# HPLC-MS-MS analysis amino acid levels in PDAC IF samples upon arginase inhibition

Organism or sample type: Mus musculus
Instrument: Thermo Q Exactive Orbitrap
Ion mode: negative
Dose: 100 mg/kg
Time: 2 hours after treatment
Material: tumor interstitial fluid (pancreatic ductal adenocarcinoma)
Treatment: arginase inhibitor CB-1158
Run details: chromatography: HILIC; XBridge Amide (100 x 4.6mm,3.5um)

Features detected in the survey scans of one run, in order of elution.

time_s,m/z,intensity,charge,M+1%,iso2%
579,104.035,6.7e4,-,-,-
579,102.020,6.1e4,-,-,-
579,102.028,5.8e4,-,-,-
581,141.061,8.2e5,-,-,-
581,141.193,6.0e5,-,-,-
581,140.840,4.9e5,-,-,-
581,223.144,1.5e5,-,-,-
581,305.222,1.3e5,-,-,-
582,124.007,8.6e5,-,-,-
582,223.011,4.9e5,-,-,-
582,141.033,4.7e5,-,-,-
582,142.016,1.4e5,-,-,-
582,227.065,1.1e5,-,-,-
584,142.026,1.7e5,-,-,-
584,141.053,1.7e5,-,-,-
584,381.010,1.5e5,-,-,-
584,139.645,6.7e4,-,-,-
584,105.046,6.3e4,-,-,-
585,82.003,3.4e5,-,-,-
585,141.801,2.2e5,-,-,-
585,140.240,2.2e5,-,-,-
585,141.141,2.0e5,-,-,-
585,210.039,8.7e4,-,-,-
587,140.243,1.2e5,-,-,-
587,141.798,1.1e5,-,-,-
587,363.986,7.5e4,-,-,-
588,305.009,3.1e5,-,-,-
588,387.234,8.3e4,-,-,-
589,141.363,1.7e5,-,-,-
589,130.051,7.2e4,-,-,-
591,124.008,5.6e5,-,-,-
591,140.672,1.8e5,-,-,-
591,121.014,8.8e4,-,-,-
592,82.003,3.3e5,-,-,-
592,223.111,2.0e5,-,-,-
592,222.984,1.0e5,-,-,-
592,142.066,8.6e4,-,-,-
594,140.668,1.1e5,-,-,-
594,127.040,7.8e4,-,-,-
594,253.218,7.1e4,-,-,-
595,99.009,4.8e4,-,-,-
596,389.291,2.1e5,-,-,-
596,223.038,1.2e5,-,-,-
596,390.295,1.1e5,-,-,-
596,419.329,9.5e4,-,-,-
598,140.954,8.0e5,-,-,-
598,156.912,1.6e5,-,-,-
598,142.051,1.4e5,-,-,-
598,305.582,5.6e4,-,-,-
599,304.876,1.2e5,-,-,-
599,140.240,1.1e5,-,-,-
599,115.059,7.4e4,-,-,-
601,140.996,6.9e5,-,-,-
601,82.003,3.1e5,-,-,-
601,305.000,1.7e5,-,-,-
601,387.307,6.3e4,-,-,-
601,236.065,5.1e4,-,-,-
602,125.025,8.3e4,-,-,-
602,209.999,7.4e4,-,-,-
602,82.030,4.5e4,-,-,-
604,89.023,3.6e5,-,-,-
604,446.982,1.5e5,-,-,-
604,143.035,1.4e5,-,-,-
604,387.006,1.3e5,-,-,-
604,197.049,1.2e5,-,-,-
604,247.031,1.1e5,-,-,-
604,157.012,1.1e5,-,-,-
604,305.221,9.3e4,-,-,-
604,446.964,9.2e4,-,-,-
605,263.012,9.3e5,-,-,-
605,140.999,8.1e5,-,-,-
605,427.019,6.7e5,1,11,-
605,410.988,3.0e5,-,-,-
605,82.003,3.0e5,-,-,-
605,492.991,2.1e5,-,-,-
605,140.241,1.9e5,-,-,-
605,364.961,1.8e5,-,-,-
605,129.006,1.2e5,-,-,-
605,222.899,1.1e5,-,-,-
605,223.112,1.1e5,-,-,-
606,140.012,8.9e5,-,-,-
606,127.053,5.3e4,-,-,-
608,141.037,7.1e5,-,-,-
608,278.987,1.4e5,-,-,-
608,122.023,8.5e4,-,-,-
609,99.006,7.1e5,-,-,-
609,181.009,3.2e5,-,-,-
609,282.958,2.1e5,-,-,-
609,326.000,1.8e5,-,-,-
609,490.006,7.3e4,-,-,-
609,140.611,6.1e4,-,-,-
609,328.984,5.9e4,-,-,-
611,178.973,5.6e5,-,-,-
611,418.326,3.5e5,-,-,-
611,304.018,3.0e5,-,-,-
611,260.976,2.1e5,-,-,-
611,299.006,2.1e5,-,-,-
611,129.020,9.5e4,-,-,-
611,408.003,9.0e4,-,-,-
611,125.043,8.9e4,-,-,-
611,201.020,7.1e4,-,-,-
611,239.017,4.6e4,-,-,-
613,265.075,4.4e5,-,-,-
613,141.035,2.5e5,-,-,-
613,120.017,2.0e5,-,-,-
613,180.038,1.7e5,-,-,-
613,259.022,1.6e5,-,-,-
613,222.030,6.1e4,-,-,-
613,137.028,5.1e4,-,-,-
613,341.975,4.8e4,-,-,-
613,76.970,4.0e4,-,-,-
613,210.039,3.3e4,-,-,-
615,222.015,7.2e5,-,-,-
615,143.992,3.7e5,-,-,-
615,196.994,2.5e5,-,-,-
615,145.062,9.1e4,-,-,-
615,229.012,6.4e4,-,-,-
615,181.072,6.0e4,-,-,-
615,257.016,3.8e4,-,-,-
615,254.961,3.7e4,-,-,-
615,162.077,3.5e4,-,-,-
616,140.970,3.0e5,-,-,-
616,319.992,5.4e4,-,-,-
616,142.996,5.3e4,-,-,-
616,423.978,4.0e4,-,-,-
616,114.936,3.3e4,-,-,-
616,207.999,1.9e4,-,-,-
618,163.074,5.0e5,-,-,-
618,146.966,3.5e5,-,-,-
618,154.062,3.5e5,-,-,-
618,92.048,2.0e5,-,-,-
618,174.002,1.1e5,-,-,-
618,233.030,7.7e4,-,-,-
618,190.036,6.9e4,-,-,-
618,425.081,4.1e4,-,-,-
618,141.364,3.2e4,-,-,-
618,191.108,2.3e4,-,-,-
618,289.033,2.1e4,-,-,-
618,344.959,1.9e4,-,-,-
618,75.028,1.9e4,-,-,-
619,124.008,3.8e5,-,-,-
619,119.947,2.0e5,-,-,-
619,293.029,7.8e4,-,-,-
619,121.944,7.2e4,-,-,-
619,140.987,6.5e4,-,-,-
619,123.061,6.1e4,-,-,-
619,146.983,4.7e4,-,-,-
619,136.099,4.5e4,-,-,-
619,276.950,4.1e4,-,-,-
619,179.105,3.6e4,-,-,-
619,283.029,3.2e4,-,-,-
619,256.961,3.1e4,-,-,-
619,110.072,3.0e4,-,-,-
619,131.046,2.8e4,-,-,-
619,323.029,2.7e4,-,-,-
619,96.960,2.7e4,-,-,-
619,156.938,2.5e4,-,-,-
619,84.029,2.2e4,-,-,-
621,215.033,2.5e5,-,-,-
621,217.030,7.5e4,-,-,-
621,89.055,7.0e4,-,-,-
621,226.012,5.3e4,-,-,-
621,295.025,3.9e4,-,-,-
621,101.981,3.2e4,-,-,-
621,251.981,2.8e4,-,-,-
621,262.955,2.3e4,-,-,-
622,82.003,5.2e4,-,-,-
624,78.959,4.0e5,-,-,-
624,89.015,5.1e4,-,-,-
624,171.874,2.8e4,-,-,-
625,132.953,1.5e5,-,-,-
625,167.878,8.4e4,-,-,-
625,89.048,6.7e4,-,-,-
625,158.939,6.4e4,-,-,-
625,125.900,4.9e4,-,-,-
625,134.950,3.1e4,-,-,-
625,108.042,3.1e4,-,-,-
625,112.988,3.0e4,-,-,-
625,155.046,2.8e4,-,-,-
625,203.104,2.5e4,-,-,-
625,214.923,2.5e4,-,-,-
625,199.968,2.4e4,-,-,-
625,303.013,2.2e4,-,-,-
627,274.141,3.8e4,-,-,-
627,254.968,3.1e4,-,-,-
627,259.971,3.1e4,-,-,-
627,396.984,2.5e4,-,-,-
627,340.840,2.1e4,-,-,-
628,158.925,1.3e5,-,-,-
628,141.061,1.2e5,-,-,-
628,169.878,6.4e4,-,-,-
628,346.056,3.5e4,-,-,-
628,140.018,3.3e4,-,-,-
628,165.067,2.7e4,-,-,-
628,74.962,2.2e4,-,-,-
628,200.020,2.0e4,-,-,-
628,105.960,1.8e4,-,-,-
630,141.079,1.1e5,-,-,-
630,114.936,8.0e4,-,-,-
630,89.056,6.7e4,-,-,-
630,217.989,3.8e4,-,-,-
630,238.892,2.7e4,-,-,-
630,119.030,2.6e4,-,-,-
630,130.082,2.4e4,-,-,-
630,253.093,2.0e4,-,-,-
631,78.959,4.3e5,-,-,-
631,197.970,7.0e4,-,-,-
631,318.858,5.1e4,-,-,-
631,119.073,2.5e4,-,-,-
633,237.989,1.4e5,-,-,-
633,171.007,9.5e4,-,-,-
633,121.082,2.7e4,-,-,-
633,357.948,2.5e4,-,-,-
633,473.218,2.4e4,-,-,-
633,123.057,2.4e4,-,-,-
633,298.001,2.0e4,-,-,-
633,140.073,1.8e4,-,-,-
633,235.974,1.7e4,-,-,-
634,281.031,3.8e4,-,-,-
634,134.949,3.5e4,-,-,-
634,157.063,2.2e4,-,-,-
634,157.044,2.0e4,-,-,-
637,141.012,3.1e5,-,-,-
639,119.017,8.8e5,-,-,-
639,387.027,4.9e5,-,-,-
639,124.007,2.5e5,-,-,-
639,403.001,1.4e5,-,-,-
639,141.062,1.3e5,-,-,-
639,221.031,1.2e5,-,-,-
639,146.046,9.8e4,-,-,-
639,217.030,6.9e4,-,-,-
639,254.961,5.1e4,-,-,-
639,156.985,3.8e4,-,-,-
639,215.015,2.2e4,-,-,-
639,157.013,2.0e4,-,-,-
639,137.028,1.9e4,-,-,-
639,151.051,1.9e4,-,-,-
640,78.959,3.9e5,-,-,-
640,114.936,6.3e4,-,-,-
640,141.038,3.2e4,-,-,-
640,178.843,2.4e4,-,-,-
640,80.917,1.7e4,-,-,-
642,125.900,5.4e4,-,-,-
642,119.039,2.6e4,-,-,-
642,202.026,2.2e4,-,-,-
642,285.271,2.1e4,-,-,-
643,324.083,5.1e4,-,-,-
643,133.019,3.4e4,-,-,-
643,280.236,2.5e4,-,-,-
643,241.217,2.2e4,-,-,-
643,96.973,2.1e4,-,-,-
643,196.055,1.9e4,-,-,-
643,156.925,1.9e4,-,-,-
645,208.986,3.1e5,-,-,-
645,149.061,2.3e4,-,-,-
646,101.024,9.5e5,-,-,-
646,74.025,6.8e5,-,-,-
646,141.012,1.6e5,-,-,-
646,132.030,8.6e4,-,-,-
646,133.018,4.7e4,-,-,-
646,60.020,3.9e4,-,-,-
646,130.093,2.9e4,-,-,-
646,280.979,2.8e4,-,-,-
646,167.021,2.4e4,-,-,-
646,117.976,2.4e4,-,-,-
646,151.026,2.1e4,-,-,-
646,116.076,1.8e4,-,-,-
648,98.972,5.7e5,-,-,-
648,210.983,1.0e5,-,-,-
648,133.009,3.4e4,-,-,-
648,213.944,2.4e4,-,-,-
649,89.056,7.3e4,-,-,-
649,135.030,6.5e4,-,-,-
649,209.989,2.3e4,-,-,-
649,119.031,2.2e4,-,-,-
649,403.307,2.1e4,-,-,-
651,119.017,7.6e5,-,-,-
651,154.928,4.7e4,-,-,-
651,140.999,3.8e4,-,-,-
651,121.014,3.1e4,-,-,-
651,144.002,2.0e4,-,-,-
652,174.947,7.1e4,-,-,-
654,228.993,1.9e5,-,-,-
654,223.997,3.9e4,-,-,-
654,132.954,3.4e4,-,-,-
654,323.078,3.2e4,-,-,-
654,127.999,2.4e4,-,-,-
655,111.020,6.3e5,-,-,-
655,98.972,5.9e5,-,-,-
655,141.064,5.4e4,-,-,-
655,254.015,4.1e4,-,-,-
657,61.020,3.3e4,-,-,-
657,146.025,2.3e4,-,-,-
657,137.892,1.8e4,-,-,-
657,126.020,1.8e4,-,-,-
658,226.996,6.3e5,-,-,-
658,60.020,3.2e4,-,-,-
660,129.019,4.6e5,-,-,-
660,142.999,2.4e5,-,-,-
660,122.033,4.9e4,-,-,-
660,445.187,2.0e4,-,-,-
660,178.840,2.0e4,-,-,-
660,83.014,2.0e4,-,-,-
660,113.036,1.8e4,-,-,-
661,228.064,4.2e4,-,-,-
661,220.033,2.8e4,-,-,-
661,136.101,2.6e4,-,-,-
663,98.972,6.4e5,-,-,-
663,228.000,4.0e4,-,-,-
663,356.104,2.4e4,-,-,-
663,194.956,2.0e4,-,-,-
664,145.014,9.6e4,-,-,-
664,314.980,4.1e4,-,-,-
664,202.987,3.2e4,-,-,-
664,169.047,2.6e4,-,-,-
664,141.029,2.3e4,-,-,-
666,103.040,8.6e5,-,-,-
666,92.928,2.3e5,-,-,-
666,173.009,1.7e5,-,-,-
666,94.925,1.3e5,-,-,-
666,243.083,9.5e4,1,20,-
666,132.954,3.3e4,-,-,-
666,236.005,2.8e4,-,-,-
666,270.935,1.9e4,-,-,-
669,89.034,5.2e4,-,-,-
669,141.080,2.4e4,-,-,-
670,156.984,3.4e4,-,-,-
670,122.985,3.1e4,-,-,-
670,96.966,2.3e4,-,-,-
672,89.015,5.4e4,-,-,-
672,89.056,3.9e4,-,-,-
673,194.947,8.1e4,-,-,-
673,117.929,1.9e4,-,-,-
673,202.026,1.7e4,-,-,-
675,103.040,8.8e5,-,-,-
675,168.043,6.5e5,-,-,-
675,218.035,6.6e4,-,-,-
675,114.936,5.0e4,-,-,-
675,133.020,3.7e4,-,-,-
675,200.986,2.7e4,-,-,-
675,119.039,2.5e4,-,-,-
675,235.974,1.9e4,-,-,-
677,101.024,9.0e5,-,-,-
677,98.967,4.2e5,-,-,-
677,158.993,2.0e5,-,-,-
677,60.020,3.0e4,-,-,-
677,219.007,2.2e4,-,-,-
678,74.025,6.1e5,-,-,-
678,135.895,4.7e4,-,-,-
681,214.922,3.4e4,-,-,-
681,194.956,2.1e4,-,-,-
681,260.952,2.0e4,-,-,-
683,89.002,7.4e4,-,-,-
683,114.936,5.2e4,-,-,-
683,238.912,5.1e4,-,-,-
683,121.031,3.7e4,-,-,-
683,280.036,3.1e4,-,-,-
683,296.937,3.1e4,-,-,-
683,180.941,2.0e4,-,-,-
684,134.895,4.7e5,-,-,-
684,125.900,5.2e4,-,-,-
684,212.926,5.2e4,-,-,-
684,61.020,4.1e4,-,-,-
684,340.057,3.9e4,-,-,-
684,132.900,2.6e4,-,-,-
684,197.049,1.9e4,-,-,-
686,90.028,7.3e5,-,-,-
686,119.017,7.1e5,-,-,-
686,176.949,1.7e5,-,-,-
686,178.945,1.5e5,-,-,-
686,99.971,4.4e4,-,-,-
686,178.844,4.0e4,-,-,-
686,292.899,2.5e4,-,-,-
687,111.020,5.4e5,-,-,-
687,136.892,1.4e5,-,-,-
687,236.916,4.7e4,-,-,-
687,290.904,2.3e4,-,-,-
687,121.013,1.9e4,-,-,-
689,198.909,9.4e4,-,-,-
689,398.825,2.3e4,-,-,-
689,294.942,2.2e4,-,-,-
689,234.098,1.8e4,-,-,-
689,113.036,1.8e4,-,-,-
690,173.004,2.3e5,-,-,-
690,141.011,9.7e4,-,-,-
690,176.843,5.6e4,-,-,-
690,332.951,2.1e4,-,-,-
692,111.020,5.5e5,-,-,-
692,114.936,6.1e4,-,-,-
692,89.034,5.1e4,-,-,-
692,201.136,4.3e4,-,-,-
692,180.840,3.1e4,-,-,-
692,60.020,3.0e4,-,-,-
692,140.957,2.7e4,-,-,-
692,170.902,2.6e4,-,-,-
692,136.101,2.6e4,-,-,-
692,141.036,2.3e4,-,-,-
692,254.974,2.2e4,-,-,-
693,142.999,1.7e5,-,-,-
693,125.900,4.5e4,-,-,-
